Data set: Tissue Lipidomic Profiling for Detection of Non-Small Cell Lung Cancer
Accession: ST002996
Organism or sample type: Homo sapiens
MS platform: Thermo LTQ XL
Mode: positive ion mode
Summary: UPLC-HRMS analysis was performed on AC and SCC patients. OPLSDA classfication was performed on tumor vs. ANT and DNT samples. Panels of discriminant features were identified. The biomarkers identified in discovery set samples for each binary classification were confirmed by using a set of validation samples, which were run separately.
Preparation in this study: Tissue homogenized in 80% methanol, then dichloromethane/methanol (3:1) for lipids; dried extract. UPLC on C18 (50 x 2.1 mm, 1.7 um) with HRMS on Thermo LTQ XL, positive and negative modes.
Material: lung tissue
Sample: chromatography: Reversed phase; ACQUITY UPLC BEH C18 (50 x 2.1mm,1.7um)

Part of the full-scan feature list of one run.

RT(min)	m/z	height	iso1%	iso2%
9.09	662.570	1.1e6	-	-
9.11	867.592	1.2e6	-	-
9.12	798.657	6.6e6	30	-
9.12	603.533	6.5e6	45	-
9.12	689.198	1.1e6	-	-
9.12	190.394	7.4e5	-	-
9.14	850.631	2.5e6	39	-
9.14	715.546	1.5e6	-	-
9.16	804.573	5.2e6	48	-
9.16	778.647	1.2e6	-	-
9.16	818.578	1.1e6	-	-
9.18	720.644	2.2e6	-	-
9.18	762.533	1.2e6	-	-
9.20	734.500	2.4e6	-	-
9.20	180.145	1.6e6	-	-
9.20	632.569	1.4e6	-	-
9.20	530.324	1.2e6	-	-
9.20	821.587	1.0e6	-	-
9.20	720.052	9.2e5	-	-
9.22	771.638	6.1e6	-	-
9.22	813.543	2.1e6	-	-
9.24	764.615	8.0e6	-	-
9.24	803.662	1.6e6	-	-
9.24	721.115	1.3e6	-	-
9.24	717.590	1.0e6	-	-
9.24	328.321	8.5e5	-	-
9.24	892.602	7.6e5	-	-
9.24	180.396	6.9e5	-	-
9.26	784.620	1.5e6	-	-
9.26	746.534	1.2e6	-	-
9.28	114.092	9.0e5	-	-
9.28	512.314	7.9e5	-	-
9.30	635.543	6.5e6	-	-
9.30	765.618	4.2e6	28	-
9.30	839.564	1.8e6	-	-
9.32	829.678	6.0e6	61	-
9.32	738.624	2.2e6	-	-
9.32	522.597	1.4e6	-	-
9.32	186.649	1.0e6	-	-
9.34	749.531	2.4e6	-	-
9.36	843.594	2.7e6	-	-
9.36	617.514	1.3e6	-	-
9.36	837.546	1.0e6	-	-
9.36	891.593	9.2e5	-	-
9.38	541.538	8.7e5	-	-
9.38	653.550	8.3e5	-	-
9.40	631.565	3.0e6	-	-
9.40	742.571	2.9e6	-	-
9.40	707.575	9.8e5	-	-
9.41	717.525	1.0e6	-	-
9.41	552.535	8.1e5	-	-
9.43	824.647	5.9e6	-	-
9.43	790.634	1.7e6	-	-
9.43	778.648	1.0e6	-	-
9.43	199.152	7.9e5	-	-
9.45	808.621	2.8e6	31	-
9.45	818.606	2.4e6	54	-
9.45	313.274	2.2e6	-	-
9.45	708.544	1.9e6	-	-
9.45	687.574	1.7e6	-	-
9.45	636.546	1.3e6	-	-
9.45	692.557	1.0e6	-	-
9.45	854.585	9.5e5	-	-
9.45	183.890	5.4e5	-	-
9.47	613.555	2.1e6	-	-
9.47	790.621	1.2e6	-	-
9.47	690.507	8.6e5	-	-
9.47	888.569	8.4e5	-	-
9.47	674.511	8.3e5	-	-
9.47	383.331	8.3e5	-	-
9.49	890.662	4.1e6	-	-
9.49	888.647	2.1e6	-	-
9.49	846.600	1.5e6	-	-
9.49	804.661	1.4e6	-	-
9.49	890.583	1.2e6	-	-
9.49	762.533	1.2e6	-	-
9.49	776.634	1.0e6	-	-
9.49	538.539	6.5e5	-	-
9.49	690.540	6.3e5	-	-
9.51	820.584	2.1e6	-	-
9.51	786.676	1.3e6	-	-
9.51	739.626	1.0e6	-	-
9.53	748.527	3.1e6	-	-
9.53	524.540	2.8e6	35	-
9.53	786.525	1.3e6	-	-
9.53	318.300	1.0e6	-	-
9.53	798.543	8.5e5	-	-
9.53	837.546	8.5e5	-	-
9.53	717.559	7.2e5	-	-
9.53	772.526	6.8e5	-	-
9.55	686.571	3.2e6	-	-
9.55	889.650	1.8e6	-	-
9.55	810.660	1.7e6	-	-
9.55	880.590	1.1e6	-	-
9.57	102.092	5.0e6	-	-
9.57	872.653	1.1e6	-	-
9.57	119.107	6.7e5	-	-
9.57	118.065	6.2e5	-	-
9.59	860.612	1.4e6	-	-
9.59	537.536	1.2e6	-	-
9.59	643.530	1.1e6	-	-
9.61	747.571	2.8e6	-	-
9.61	734.638	1.7e6	-	-
9.61	883.609	1.0e6	-	-
9.63	550.556	6.6e6	34	-
9.63	827.665	4.3e6	60	-
9.63	764.642	1.4e6	-	-
9.63	717.590	1.0e6	-	-
9.63	296.258	6.5e5	-	-
9.63	454.292	6.3e5	-	-
9.65	862.631	4.0e6	69	-
9.65	866.653	3.1e6	-	-
9.65	734.500	1.8e6	-	-
9.65	821.588	1.3e6	-	-
9.65	826.594	8.7e5	-	-
9.65	369.351	7.1e5	-	-
9.65	283.282	5.7e5	-	-
9.67	773.582	2.8e6	-	-
9.67	809.621	8.0e5	-	-
9.67	659.542	6.5e5	-	-
9.71	842.642	1.2e6	-	-
9.71	777.610	1.1e6	-	-
9.73	361.274	1.5e6	-	-
9.73	392.292	9.3e5	-	-
9.73	802.653	9.2e5	-	-
9.73	209.655	7.0e5	-	-
9.75	774.540	3.0e6	-	-
9.75	838.561	1.9e6	-	-
9.75	867.657	1.0e6	-	-
9.75	388.394	7.0e5	-	-
9.75	753.117	6.7e5	-	-
9.76	562.527	2.1e6	-	-
9.76	188.388	6.1e5	-	-
9.78	480.308	4.9e6	-	-
9.78	484.282	2.3e6	38	-
9.78	848.693	2.1e6	-	-
9.78	364.261	1.4e6	-	-
9.78	122.126	1.4e6	-	-
9.78	172.133	7.7e5	-	-
9.78	118.086	5.1e5	-	-
9.80	502.292	4.8e6	-	-
9.80	801.648	1.4e6	-	-
9.80	823.670	1.3e6	-	-
9.80	658.584	7.2e5	-	-
9.82	611.541	7.1e6	34	-
9.82	712.587	1.8e6	-	-
9.82	847.643	6.2e5	-	-
9.84	561.524	5.4e6	-	-
9.84	462.298	2.7e6	26	-
9.84	775.543	1.9e6	-	-
9.84	188.137	1.4e6	-	-
9.84	275.258	1.0e6	-	-
9.84	175.633	9.3e5	-	-
9.84	119.107	7.1e5	-	-
9.86	847.689	4.0e6	-	-
9.86	702.479	1.4e6	-	-
9.86	752.617	1.4e6	-	-
9.86	834.636	1.4e6	-	-
9.86	915.666	1.2e6	-	-
9.86	503.296	1.1e6	-	-
9.86	730.536	7.8e5	-	-
9.86	269.211	6.5e5	-	-
9.90	759.607	1.9e6	-	-
9.90	481.312	1.2e6	-	-
9.90	615.496	1.2e6	-	-
9.90	1080.739	8.8e5	-	-
9.90	701.532	5.4e5	-	-
9.92	274.274	1.3e6	-	-
9.92	341.305	1.2e6	-	-
9.92	587.540	9.9e5	-	-
9.92	270.315	8.4e5	-	-
9.92	591.534	7.5e5	-	-
9.92	296.259	6.3e5	-	-
9.92	631.470	6.0e5	-	-
9.92	518.493	5.2e5	-	-
9.94	810.636	5.4e6	-	-
9.94	774.629	5.2e6	33	-
9.94	657.581	1.7e6	-	-
9.94	575.503	1.3e6	-	-
9.94	734.624	1.2e6	-	-
9.94	721.507	1.0e6	-	-
9.94	149.023	8.3e5	-	-
9.94	837.547	7.2e5	-	-
9.94	442.400	6.7e5	-	-
9.96	339.289	2.7e6	-	-
9.96	852.646	1.7e6	-	-
9.96	328.321	9.1e5	-	-
9.96	453.325	8.3e5	-	-
9.96	537.535	7.1e5	-	-
9.98	339.345	3.5e6	-	-
9.98	891.665	2.9e6	-	-
9.98	756.547	2.7e6	-	-
9.98	934.636	1.3e6	-	-
9.98	721.441	8.2e5	-	-
9.98	124.087	6.2e5	-	-
10.00	874.668	4.6e6	58	-
10.00	804.587	3.8e6	-	-
10.00	678.542	3.1e6	51	-
10.00	811.638	2.4e6	-	-
10.00	747.636	2.2e6	-	-
